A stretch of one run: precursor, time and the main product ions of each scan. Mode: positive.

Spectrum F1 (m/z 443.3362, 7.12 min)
m/z,Relative
443.3364,100.0
425.3093,7.9
409.7643,6.3
347.2440,5.4
301.2146,4.8
249.1711,5.1
229.1132,5.2
225.0809,7.2
207.0666,5.8
190.9597,4.4
163.1471,5.1
154.1266,4.4
145.0919,5.2
142.9401,4.4
127.0780,5.7
121.0775,6.5
109.0981,5.2
107.0870,10.2

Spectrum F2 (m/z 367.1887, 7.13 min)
m/z,Relative
367.1886,100.0
353.2823,17.2
343.7152,18.4
327.1540,27.5
324.3232,18.4
323.1071,18.0
320.1836,18.4
315.1770,20.5
310.1434,17.6
221.1938,18.0
209.7816,18.8
176.0004,24.2
167.0783,22.9
142.9398,55.3
139.1626,23.8
131.0809,43.0
114.0577,20.1
89.0589,27.5

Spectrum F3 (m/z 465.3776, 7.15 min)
m/z,Relative
465.3819,60.4
463.3000,23.0
429.2994,20.0
381.3104,18.5
381.1590,17.7
366.1767,19.6
321.1375,26.4
315.2883,18.5
283.1724,100.0
269.1369,17.7
183.2067,20.0
177.1152,22.3
173.0982,31.7
171.0486,21.1
164.1491,18.5
133.0876,68.7
93.0690,20.4
89.0588,42.3

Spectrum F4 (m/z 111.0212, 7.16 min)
m/z,Relative
98.8996,44.9
96.0089,97.1
88.0207,100.0

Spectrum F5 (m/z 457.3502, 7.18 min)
m/z,Relative
457.3525,100.0
455.3151,40.8
439.3350,35.5
413.2041,32.0
321.6865,33.7
312.1492,34.3
300.2597,32.0
287.2350,32.5
257.1927,32.0
255.2103,33.1
249.0268,30.2
216.1260,36.1
191.1837,40.2
171.0980,30.2
153.1287,39.1
149.0602,30.8
135.1154,33.7
125.0625,42.6

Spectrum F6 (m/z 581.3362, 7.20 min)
m/z,Relative
579.4487,9.7
579.3672,14.9
578.4137,9.3
567.4427,10.8
562.0005,9.4
553.4327,10.4
503.3697,15.7
502.3764,24.2
501.4381,9.4
501.3753,100.0
496.5134,10.7
366.7023,10.5
347.8484,9.1
311.2621,10.0
262.9474,11.6
255.1883,9.6
225.1468,9.9
199.1289,10.7

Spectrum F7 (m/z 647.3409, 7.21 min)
m/z,Relative
647.3413,100.0
645.4427,5.2
610.8176,4.6
593.3066,4.4
567.3734,5.9
555.3511,4.0
528.4067,6.0
527.3907,7.6
517.3424,3.9
476.5711,4.7
362.3030,4.0
266.2014,4.5
239.0828,6.7
237.1076,3.9
173.0956,4.8
147.0780,3.9
147.0477,4.6
127.0767,4.1

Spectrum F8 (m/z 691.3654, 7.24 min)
m/z,Relative
691.3677,100.0
689.4089,7.9
673.4344,7.1
592.4346,6.1
589.4310,6.8
572.4155,16.9
571.4128,16.2
523.3457,5.9
372.2689,5.9
371.2033,5.6
329.1919,5.3
309.0901,5.3
292.2357,5.9
261.1158,5.5
235.1400,7.2
201.1308,5.2
184.0739,5.8
82.9662,6.4

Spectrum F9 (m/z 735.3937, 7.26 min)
m/z,Relative
735.3959,100.0
733.4655,29.7
731.4586,19.8
683.4753,17.0
654.4165,15.7
635.4672,23.1
616.4487,28.3
615.4390,15.4
518.6952,17.9
475.3566,15.7
410.2754,25.0
264.2090,15.9
241.1222,16.2
234.1019,15.9
140.9269,18.1
139.0734,14.8
137.0576,18.7
97.1048,18.1

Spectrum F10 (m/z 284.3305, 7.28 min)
m/z,Relative
284.3299,100.0
276.2441,16.9
267.1416,11.5
266.1515,10.1
265.2442,8.8
231.1821,11.5
219.1997,9.2
170.7913,1.3
142.9330,4.5
137.1298,13.9
115.1090,11.2
111.1173,13.7

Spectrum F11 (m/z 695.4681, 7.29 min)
m/z,Relative
693.4577,100.0
686.4621,40.9
679.4227,40.3
677.4745,65.6
534.3503,38.3
469.3083,40.9
466.3414,42.8
435.3177,39.0
309.2784,61.7
307.1783,40.3
219.1349,45.5
214.1374,38.3
201.1142,38.3
200.1062,43.5
175.1128,40.9
171.1058,56.5
168.0382,40.3
113.0198,41.6

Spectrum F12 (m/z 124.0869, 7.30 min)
m/z,Relative
124.0871,100.0
124.0353,33.3
123.0917,27.5

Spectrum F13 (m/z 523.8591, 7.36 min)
m/z,Relative
523.8650,80.7
521.9848,64.2
521.3483,66.1
519.3067,58.7
515.3549,64.2
513.8757,56.9
471.4078,70.7
334.1941,57.8
305.7409,68.8
263.2470,58.7
263.1599,57.8
179.1076,57.8
177.1151,100.0
163.1192,55.0
159.1172,77.1
135.0865,84.4
133.0900,73.4
80.9471,63.3

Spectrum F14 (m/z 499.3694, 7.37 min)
m/z,Relative
497.3569,100.0
493.3384,77.0
492.3594,40.4
490.8614,37.1
480.2409,31.0
413.2970,34.7
395.2319,77.4
384.2352,42.7
318.2088,33.8
293.2404,30.5
243.1546,31.0
227.1105,31.9
210.1157,58.2
209.1141,31.0
199.1231,34.7
177.1150,42.7
133.0844,72.3
125.0580,34.3

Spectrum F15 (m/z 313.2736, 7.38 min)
m/z,Relative
313.2707,100.0
311.1920,29.9
301.1801,36.1
293.2939,42.4
283.9794,27.8
279.2655,27.8
257.2468,38.2
253.1912,27.8
231.1639,39.6
205.1971,27.8
199.1708,38.9
197.0749,31.9
181.0550,45.8
163.1445,25.0
153.1262,29.2
149.0630,44.4
125.1269,44.4
111.1164,41.7

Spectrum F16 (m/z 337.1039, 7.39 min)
m/z,Relative
337.1030,100.0
296.8762,27.2
283.7684,10.9
283.2061,24.5
283.1726,19.0
277.9548,31.0
247.0168,23.4
219.0171,22.8
177.1574,35.9
81.0706,24.5

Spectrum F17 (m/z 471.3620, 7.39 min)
m/z,Relative
456.3498,35.8
429.7609,40.0
422.2359,34.5
311.2962,38.2
285.2169,35.8
221.1435,37.0
209.1860,36.4
184.0714,36.4
165.0724,43.0
164.1465,37.0
157.1024,37.0
146.0922,52.1
143.0701,40.0
133.0862,100.0
109.1022,35.8
107.0685,34.5
96.0868,41.8
94.0709,40.0

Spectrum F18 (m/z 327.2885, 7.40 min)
m/z,Relative
327.2874,100.0
310.3080,30.1
309.2735,32.7
281.2891,19.0
274.2619,62.7
267.2748,19.6
252.0412,37.9
241.1532,24.2
213.1988,23.5
199.1315,33.3
175.1628,27.4
173.0957,42.5
159.1975,30.1
159.1097,29.4
155.1476,19.0
150.9252,20.3
139.1462,27.4
97.1009,34.6

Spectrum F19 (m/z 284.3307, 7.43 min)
m/z,Relative
284.3317,100.0
272.1393,19.2
237.2149,10.9
217.8626,13.6
212.2103,17.6
194.0837,13.9
166.7959,7.5
156.1720,17.1
150.1399,12.3
149.1283,14.7
131.0848,12.8
127.1476,13.1
125.0937,17.6
86.1028,10.1
80.9472,10.7

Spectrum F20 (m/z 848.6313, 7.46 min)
m/z,Relative
846.8250,43.3
845.5333,52.7
811.5134,33.0
521.3458,33.0
519.3278,29.9
519.2167,30.8
515.9008,100.0
515.3998,45.1
452.9467,29.9
351.7748,32.6
350.7628,82.6
350.2561,80.4
331.2137,33.9
311.2966,30.3
245.0744,29.0
203.1862,31.7
197.0836,33.5
133.0863,42.8

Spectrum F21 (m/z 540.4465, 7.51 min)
m/z,Relative
540.4414,74.7
523.4261,51.7
507.9893,39.1
497.3993,32.2
377.0447,33.3
328.2070,38.5
327.2036,100.0
316.1968,35.1
239.1415,32.2
227.1256,32.8
224.1514,35.6
191.1082,38.5
177.1083,58.6
171.1032,54.6
155.0684,45.4
134.0902,37.9
133.0869,56.9
89.0585,71.3

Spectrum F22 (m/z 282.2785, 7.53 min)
m/z,Relative
282.2823,86.7
280.1434,73.3
267.2845,90.7
267.1968,72.0
259.9065,92.0
239.0800,100.0
191.9267,8.0
189.9324,8.0
181.1594,73.3
150.1374,57.3
123.1182,88.0
114.1172,41.3
113.0769,69.3
111.1131,58.6
111.0796,53.3
95.0879,84.0
83.0859,77.3

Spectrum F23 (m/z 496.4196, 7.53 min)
m/z,Relative
455.3356,50.0
447.3115,55.5
424.3793,55.5
343.2879,64.6
284.1816,47.3
283.1756,78.2
281.1781,64.6
243.1392,49.1
240.1478,46.4
217.1560,48.2
197.1392,51.8
195.0375,70.9
184.0715,46.4
177.1152,59.1
159.1022,49.1
157.1000,80.0
133.0831,100.0
127.1139,50.9

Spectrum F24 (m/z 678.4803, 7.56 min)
m/z,Relative
676.8862,60.0
675.5112,51.3
675.4333,100.0
675.0875,61.7
659.8903,55.7
645.3760,57.4
559.3030,56.6
452.3458,54.8
442.3432,53.1
435.3261,52.2
331.2138,54.8
317.1248,52.2
287.2721,50.5
282.2035,60.0
166.0880,53.9
165.1338,53.9
146.0827,60.9
83.0860,57.4

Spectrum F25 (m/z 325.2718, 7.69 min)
m/z,Relative
325.2705,100.0
315.3257,8.7
309.2272,11.8
307.3040,9.8
306.1830,9.2
286.3163,7.4
251.1964,6.7
185.1359,11.3
170.1245,11.1
165.1620,11.6
127.1029,7.8
125.0982,10.9
120.9880,6.5
107.0851,6.5
98.9828,11.8
97.1049,9.1
87.8661,11.8
79.0660,12.2

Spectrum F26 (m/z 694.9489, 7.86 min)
m/z,Relative
694.9451,92.7
692.9745,38.2
692.4861,92.7
691.9667,79.8
691.4958,100.0
659.9110,40.5
654.8548,47.2
628.4052,33.7
501.3757,40.5
335.2000,38.2
305.2270,52.2
205.0863,38.2
187.1075,36.5
133.0799,36.5
125.0559,37.1
116.8711,35.4
89.0613,41.0
81.0689,34.8

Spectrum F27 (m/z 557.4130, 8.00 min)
m/z,Relative
553.4886,49.6
549.3806,49.6
546.3561,62.6
539.3959,65.7
538.6190,57.2
519.4062,61.1
476.3459,54.9
463.3912,72.5
344.2612,49.6
313.3159,45.8
313.2720,100.0
221.1348,53.4
188.1068,44.3
183.1207,54.2
177.1100,57.2
162.9924,45.8
125.1004,51.9
85.0967,48.1

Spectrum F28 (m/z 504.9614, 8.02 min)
m/z,Relative
503.4071,55.8
494.9125,41.4
484.4481,52.5
395.7905,39.2
377.2895,43.7
376.3576,38.7
314.3330,50.8
243.1859,40.3
228.1698,54.7
227.1646,54.7
221.1719,41.4
199.1577,42.6
177.1414,60.8
171.1364,50.3
133.1102,64.1
111.1366,48.1
89.0736,100.0
85.1188,48.1

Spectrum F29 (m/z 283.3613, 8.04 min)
m/z,Relative
209.9522,47.9
209.1866,56.2
185.2160,49.0
172.2045,59.4
157.1768,44.8
149.1871,100.0
149.0608,45.8
139.1591,86.5
135.1656,67.7
129.1737,68.8
111.1160,55.2
109.1358,39.6
107.1241,95.8
101.0933,70.8
97.1316,54.2
95.1227,46.9
93.0993,45.8
85.0931,77.1

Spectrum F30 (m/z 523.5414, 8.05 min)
m/z,Relative
523.5419,100.0
521.6505,3.2
521.5236,19.1
493.4862,3.2
423.4739,2.5
314.3864,3.0
313.3779,5.7
296.7461,2.7
267.2100,5.5
245.2247,2.7
232.2186,2.5
227.2161,2.7
215.2167,2.6
213.1710,4.6
211.1665,11.1
209.1497,2.9
195.2014,2.6
178.0376,2.4

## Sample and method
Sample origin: Homo sapiens
Instrument: maXis
Run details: method: C18 reverse phase, ESI positive, maXis; clinical group: healthy; extract: ethanol-water (1:1); material: skin swab
Title: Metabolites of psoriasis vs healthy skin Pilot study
